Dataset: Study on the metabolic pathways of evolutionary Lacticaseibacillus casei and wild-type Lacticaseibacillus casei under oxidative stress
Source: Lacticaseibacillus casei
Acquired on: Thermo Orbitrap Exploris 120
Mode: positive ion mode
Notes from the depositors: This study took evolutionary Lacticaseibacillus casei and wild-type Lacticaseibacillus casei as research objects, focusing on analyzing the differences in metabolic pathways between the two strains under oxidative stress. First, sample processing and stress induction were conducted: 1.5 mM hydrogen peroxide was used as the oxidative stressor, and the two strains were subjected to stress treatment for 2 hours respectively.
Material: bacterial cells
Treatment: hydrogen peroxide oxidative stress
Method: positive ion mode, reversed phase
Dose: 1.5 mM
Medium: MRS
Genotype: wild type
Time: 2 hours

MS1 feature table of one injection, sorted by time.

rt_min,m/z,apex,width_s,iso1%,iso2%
4.85,91.5046,5.6e6,4,-,-
4.86,198.1852,8.0e6,2,11,-
4.87,286.2741,1.4e7,2,19,-
4.87,258.2792,2.1e6,2,17,-
4.88,118.0862,7.5e6,12,-,-
4.89,223.0636,2.1e6,2,-,-
4.90,110.0201,2.5e6,3,-,-
4.90,373.2738,2.1e6,2,29,-
4.91,302.2690,3.1e6,3,18,-
4.91,112.5199,2.0e6,5,-,-
4.92,90.5069,1.5e7,2,-,-
4.92,214.0896,9.9e6,2,11,4
4.92,91.5046,5.7e6,4,-,-
4.92,411.3330,2.1e6,2,23,-
4.93,158.1539,6.8e6,2,10,-
4.93,225.1961,2.3e6,2,13,-
4.94,90.5069,1.5e7,1,-,-
4.95,357.2788,5.7e6,2,26,4
4.95,362.3265,4.3e6,2,21,-
4.96,211.0865,7.3e6,2,15,-
4.96,113.0167,4.6e6,14,-,-
4.96,346.3316,4.3e6,2,18,-
4.97,297.2424,1.5e7,4,19,2
4.97,258.2791,2.5e6,2,19,-
4.98,110.0200,2.5e6,3,-,-
4.98,100.5099,2.2e6,3,-,-
4.98,83.0604,3.0e6,3,-,-
4.99,275.1853,1.9e6,3,16,-
5.00,99.5122,5.6e6,15,-,-
5.00,90.5069,1.5e7,4,-,-
5.00,89.5067,2.2e6,4,-,-
5.02,101.0709,3.0e6,14,-,-
5.03,89.5067,2.1e6,5,-,-
5.05,131.5335,8.3e6,28,-,-
5.05,172.1695,7.1e6,2,13,-
5.05,99.5122,6.2e6,38,-,-
5.05,360.3471,2.2e6,2,23,-
5.06,83.0604,3.3e6,9,-,-
5.06,313.2374,3.0e6,3,23,-
5.06,277.2161,3.4e6,3,19,-
